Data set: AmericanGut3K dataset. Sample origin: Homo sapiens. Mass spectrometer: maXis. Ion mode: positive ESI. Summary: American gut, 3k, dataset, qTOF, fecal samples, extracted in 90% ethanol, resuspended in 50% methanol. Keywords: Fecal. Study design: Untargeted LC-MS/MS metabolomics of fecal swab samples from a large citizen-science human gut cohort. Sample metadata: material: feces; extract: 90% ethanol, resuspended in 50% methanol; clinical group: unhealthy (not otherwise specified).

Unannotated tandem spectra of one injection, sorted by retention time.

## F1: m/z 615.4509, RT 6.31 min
89.0613 (48)
133.0872 (47)
227.2012 (999)
228.2046 (165)
597.4211 (186)
598.4238 (58)
615.4502 (187)

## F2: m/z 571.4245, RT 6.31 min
89.0611 (41)
227.2013 (999)
228.2044 (155)
553.3950 (155)
554.3972 (50)
571.4239 (97)

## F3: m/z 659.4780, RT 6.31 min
89.0612 (61)
133.0869 (58)
227.2012 (999)
228.2042 (176)
641.4468 (112)
642.4502 (43)
659.4773 (198)

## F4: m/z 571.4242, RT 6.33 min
133.0871 (46)
227.2013 (999)
228.2046 (152)
553.3956 (164)
554.3988 (48)
571.4244 (96)

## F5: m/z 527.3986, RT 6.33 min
227.2012 (999)
228.2043 (156)
509.3691 (161)
510.3716 (49)
527.3981 (53)

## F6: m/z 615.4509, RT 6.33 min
89.0613 (49)
133.0874 (51)
227.2013 (999)
228.2041 (145)
597.4201 (108)
615.4509 (127)

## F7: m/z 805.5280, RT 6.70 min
87.0470 (30)
117.0726 (37)
133.0857 (34)
141.0702 (31)
143.0881 (23)
146.0985 (33)
157.1000 (30)
307.2546 (28)
308.2694 (39)
309.2532 (22)
325.2735 (22)
325.2903 (26)
505.8031 (22)
509.3210 (43)
512.6617 (25)
569.3408 (25)
689.3890 (23)
750.4083 (24)
766.5250 (26)
788.4517 (24)
801.5015 (22)
801.5695 (49)
802.5594 (49)
803.1824 (24)
803.4670 (24)
803.5342 (23)
804.0035 (28)
805.5306 (999)

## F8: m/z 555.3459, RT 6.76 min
89.0616 (81)
105.0688 (32)
117.0922 (28)
123.1193 (32)
133.0871 (45)
177.1109 (27)
188.1082 (41)
199.0952 (36)
227.1999 (234)
231.2082 (25)
232.1260 (39)
255.2332 (592)
256.2328 (75)
257.2286 (96)
275.1149 (24)
293.2074 (30)
301.1941 (31)
313.1972 (24)
313.2433 (27)
319.2641 (27)
377.2238 (37)
495.2942 (35)
499.2972 (27)
535.3916 (26)
544.3538 (39)
553.2880 (86)
553.3400 (126)
555.3470 (999)

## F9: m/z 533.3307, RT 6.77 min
89.0611 (40)
133.0872 (90)
177.1145 (51)
188.1029 (32)
211.2051 (32)
255.2328 (750)
256.2365 (57)
522.3415 (32)
522.8409 (34)
530.8549 (70)
531.3825 (278)
533.3317 (999)

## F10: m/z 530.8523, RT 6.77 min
89.0613 (66)
102.0696 (55)
133.0874 (143)
188.1066 (50)
254.1427 (40)
255.2329 (999)
256.2368 (202)
337.2234 (47)
522.3457 (90)
528.3786 (41)
529.3187 (58)
530.8571 (104)

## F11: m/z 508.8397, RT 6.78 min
89.0616 (152)
133.0880 (67)
166.0908 (41)
177.1106 (46)
227.2024 (128)
255.2331 (999)
256.2354 (203)
500.8206 (45)
507.2904 (48)
508.8413 (101)

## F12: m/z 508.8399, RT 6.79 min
89.0610 (100)
133.0875 (92)
166.0915 (55)
177.1124 (63)
227.2019 (60)
255.2322 (999)
256.2368 (190)
500.3259 (54)
507.2924 (129)
508.8431 (82)

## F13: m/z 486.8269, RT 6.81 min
89.0620 (149)
188.1043 (45)
210.1205 (52)
211.2086 (42)
254.1436 (46)
255.2313 (999)
256.2359 (199)
478.3073 (58)
478.8155 (50)
485.3174 (44)
486.8242 (43)

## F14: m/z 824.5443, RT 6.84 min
255.2335 (18)
256.2378 (23)
595.3330 (24)
820.5892 (21)
824.5433 (999)

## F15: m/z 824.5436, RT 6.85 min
255.2321 (26)
256.2350 (18)
595.3326 (22)
820.5909 (18)
824.5430 (999)

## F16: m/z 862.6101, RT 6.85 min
89.0617 (66)
133.0873 (87)
255.2332 (999)
256.2362 (149)
862.6095 (560)

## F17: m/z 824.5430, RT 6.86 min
255.2323 (23)
256.2362 (18)
595.3268 (17)
820.5853 (20)
821.6051 (12)
824.5432 (999)

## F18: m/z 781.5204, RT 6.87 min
779.5135 (999)
781.5204 (104)

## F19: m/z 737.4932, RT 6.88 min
735.4875 (999)
737.4943 (101)

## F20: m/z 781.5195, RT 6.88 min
779.5138 (999)
781.5208 (106)

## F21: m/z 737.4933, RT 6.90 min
735.4866 (999)
737.4926 (105)

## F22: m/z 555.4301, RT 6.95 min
255.2324 (999)
256.2361 (173)
537.3995 (155)
538.4048 (54)
555.4303 (77)

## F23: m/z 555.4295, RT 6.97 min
255.2325 (999)
256.2354 (177)
537.4000 (165)
538.4034 (65)
555.4290 (76)

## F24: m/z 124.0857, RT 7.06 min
82.0660 (53)
83.0616 (52)
107.0614 (68)
124.0885 (999)

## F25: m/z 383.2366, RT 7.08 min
100.0778 (263)
125.0947 (89)
133.0670 (120)
135.0769 (98)
151.0940 (170)
218.0087 (89)
258.2304 (103)
287.2761 (103)
324.2285 (71)
381.4607 (160)
383.2385 (999)

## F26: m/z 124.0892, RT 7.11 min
79.0510 (17)
83.0629 (26)
101.0081 (29)
124.0877 (999)

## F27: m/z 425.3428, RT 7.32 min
109.0661 (76)
111.0819 (86)
120.0818 (220)
123.0816 (513)
123.1172 (90)
133.0847 (90)
135.1230 (96)
145.1026 (172)
163.1375 (79)
166.0851 (438)
176.1358 (90)
188.1482 (90)
191.1431 (83)
201.1597 (79)
217.1895 (100)
224.2031 (79)
227.1751 (103)
236.0687 (121)
245.2233 (127)
261.2305 (83)
271.1690 (90)
287.1930 (96)
297.2662 (83)
403.2579 (79)
407.3220 (155)
408.3295 (138)
423.3046 (121)
425.3409 (999)

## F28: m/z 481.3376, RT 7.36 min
87.0455 (54)
89.0609 (284)
102.0717 (44)
133.0866 (172)
155.1033 (44)
177.1124 (115)
265.1671 (41)
283.2635 (999)
284.2670 (228)
479.3313 (46)

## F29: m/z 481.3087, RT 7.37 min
89.0615 (92)
133.0873 (107)
177.1138 (37)
239.2366 (34)
283.2637 (587)
284.2678 (94)
481.3077 (999)

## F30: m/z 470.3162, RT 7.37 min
85.1027 (49)
89.0601 (61)
95.0876 (46)
109.0985 (47)
133.0873 (63)
177.1155 (164)
188.0999 (98)
210.1140 (81)
239.2413 (78)
283.2651 (999)
284.2698 (213)
285.2744 (72)
357.2861 (58)
470.3177 (150)

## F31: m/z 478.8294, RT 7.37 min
89.0609 (152)
133.0875 (123)
177.1109 (110)
239.2356 (76)
283.2634 (999)
284.2647 (116)

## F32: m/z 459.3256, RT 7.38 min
87.0463 (52)
89.0614 (294)
124.0807 (43)
133.0869 (294)
177.1121 (132)
221.1402 (75)
283.2636 (999)
284.2682 (202)
457.3473 (57)

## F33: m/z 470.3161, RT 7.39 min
85.1041 (50)
89.0603 (92)
133.0886 (90)
144.0776 (87)
155.0977 (43)
187.1101 (43)
188.1061 (86)
210.1137 (41)
239.2382 (54)
283.2627 (999)
284.2655 (361)
470.3159 (85)

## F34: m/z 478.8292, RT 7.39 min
87.0468 (57)
89.0611 (150)
95.0876 (64)
133.0872 (148)
146.0959 (41)
177.1091 (91)
283.2614 (999)
284.2693 (151)
285.2693 (55)
471.3188 (54)

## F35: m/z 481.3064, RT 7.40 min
87.0444 (11)
89.0611 (42)
133.0881 (33)
146.0955 (12)
166.0919 (11)
177.1110 (27)
188.1033 (12)
210.1193 (14)
221.1363 (16)
239.2349 (26)
283.2638 (223)
284.2670 (84)
479.3327 (38)
481.3063 (999)

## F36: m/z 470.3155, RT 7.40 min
83.0887 (69)
89.0608 (69)
95.0865 (48)
121.0881 (47)
128.0993 (63)
239.2369 (110)
254.1405 (47)
283.2288 (73)
283.2637 (999)
284.2665 (441)
333.1863 (90)
377.2155 (73)
403.2866 (70)
467.2842 (58)
467.3226 (45)
470.3192 (73)

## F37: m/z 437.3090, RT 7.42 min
85.1068 (56)
89.0600 (291)
95.0863 (48)
98.9846 (121)
123.1188 (61)
133.0849 (157)
134.0946 (42)
171.1376 (90)
175.0996 (46)
197.0942 (53)
221.1395 (156)
236.1291 (50)
239.1568 (56)
283.2643 (999)
284.2654 (214)
377.2685 (81)
430.3796 (41)
435.2771 (79)

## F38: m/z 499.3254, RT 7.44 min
87.0460 (48)
96.0892 (20)
113.8747 (40)
144.0823 (35)
148.0682 (36)
159.1188 (21)
165.1725 (27)
189.1607 (25)
243.2146 (23)
244.0131 (21)
276.1995 (22)
283.2615 (53)
307.2578 (22)
310.2718 (34)
311.2876 (26)
347.2244 (25)
371.2316 (21)
381.3070 (30)
414.3941 (19)
418.2498 (19)
444.3445 (23)
460.2025 (20)
474.2204 (20)
479.4211 (29)
483.3451 (21)
496.9124 (19)
497.3460 (120)
499.3234 (999)

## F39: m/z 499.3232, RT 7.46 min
85.1030 (61)
89.0567 (59)
121.0705 (44)
133.0859 (91)
137.0098 (71)
151.1483 (59)
166.0857 (69)
167.0973 (54)
177.1118 (78)
189.1655 (51)
194.9415 (54)
199.9829 (64)
219.0442 (49)
271.1168 (69)
283.2679 (91)
307.2653 (56)
314.1292 (51)
322.2811 (49)
339.2511 (49)
350.2860 (54)
398.2510 (47)
421.2269 (86)
437.3492 (64)
439.7800 (73)
483.3539 (51)
491.3502 (69)
497.3414 (61)
499.3266 (999)

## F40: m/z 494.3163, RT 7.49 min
80.0536 (49)
87.0456 (52)
133.0871 (153)
189.1137 (40)
189.9984 (43)
212.9164 (43)
221.1451 (41)
255.2306 (102)
283.2097 (49)
283.2654 (999)
284.2661 (391)
285.2765 (117)
295.1613 (41)
309.2761 (280)
310.2824 (67)
494.3134 (256)

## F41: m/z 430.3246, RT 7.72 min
96.0890 (57)
120.0827 (487)
128.0632 (57)
133.0847 (63)
158.0658 (93)
162.1399 (77)
163.1184 (73)
166.0867 (999)
167.0890 (138)
177.1090 (61)
177.1254 (57)
179.0646 (67)
181.0921 (75)
182.1946 (49)
191.1794 (57)
197.0121 (59)
221.1328 (47)
241.1012 (67)
283.2611 (172)
284.2713 (63)
309.1779 (61)
309.2795 (184)
355.2436 (51)
384.2822 (53)
413.3355 (57)
428.1556 (89)
428.3174 (91)
430.3297 (186)

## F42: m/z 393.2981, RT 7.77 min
89.0613 (61)
95.0859 (47)
109.0274 (43)
132.1064 (80)
137.1084 (49)
155.1075 (43)
185.0219 (54)
195.1210 (42)
199.1695 (35)
205.1858 (31)
226.7547 (40)
285.2676 (35)
290.1966 (49)
391.2586 (40)
393.2937 (999)

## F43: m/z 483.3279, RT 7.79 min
284.0647 (40)
455.2289 (46)
480.5539 (57)
481.2799 (62)
481.3513 (999)
483.3332 (589)

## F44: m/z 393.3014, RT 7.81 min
105.0469 (73)
119.0870 (64)
148.0887 (73)
151.0750 (61)
172.1211 (73)
305.2353 (49)
391.2097 (55)
391.2544 (78)
391.3296 (67)
393.2976 (999)

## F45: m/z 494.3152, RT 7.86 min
105.0734 (108)
108.0837 (132)
133.0880 (147)
171.1367 (503)
172.1378 (93)
177.1063 (77)
195.1431 (101)
199.1708 (120)
200.1342 (77)
200.1729 (81)
205.1764 (97)
227.1989 (248)
270.3087 (81)
279.2357 (85)
284.2953 (132)
285.7996 (101)
294.2137 (97)
311.2558 (93)
311.2984 (275)
313.3026 (143)
359.2795 (77)
363.3268 (85)
389.2064 (116)
434.3191 (93)
480.3612 (81)
491.3057 (147)
492.5869 (81)
494.3178 (999)

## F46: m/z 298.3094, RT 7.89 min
92.9516 (89)
135.1208 (75)
225.1828 (82)
256.2263 (92)
256.2640 (410)
257.2491 (202)
257.2766 (96)
298.3121 (999)

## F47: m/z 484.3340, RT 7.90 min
83.0866 (64)
95.0865 (58)
161.1306 (46)
177.1160 (41)
202.0597 (47)
202.1054 (86)
210.1203 (88)
221.1283 (43)
267.2648 (93)
311.2393 (43)
311.2949 (999)
312.2972 (217)
333.2313 (42)
437.2368 (59)
441.2810 (63)
443.3692 (44)
481.2639 (97)
481.3572 (105)
482.2825 (43)
482.3918 (85)

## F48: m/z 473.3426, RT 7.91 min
89.0612 (205)
102.0730 (41)
133.0870 (189)
171.1395 (99)
177.1124 (142)
311.2941 (999)
312.3031 (175)
470.3536 (68)
471.3267 (48)

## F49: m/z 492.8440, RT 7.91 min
89.0615 (221)
131.0726 (51)
133.0872 (157)
177.1132 (105)
221.1405 (80)
267.2727 (53)
297.2794 (81)
311.2964 (999)
312.2990 (152)

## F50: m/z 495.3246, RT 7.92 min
89.0608 (87)
133.0869 (130)
177.1130 (100)
221.1378 (30)
267.2701 (31)
311.2947 (595)
312.2991 (126)
495.3227 (999)

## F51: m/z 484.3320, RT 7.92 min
177.1150 (41)
267.2801 (53)
311.2952 (999)
312.2987 (136)
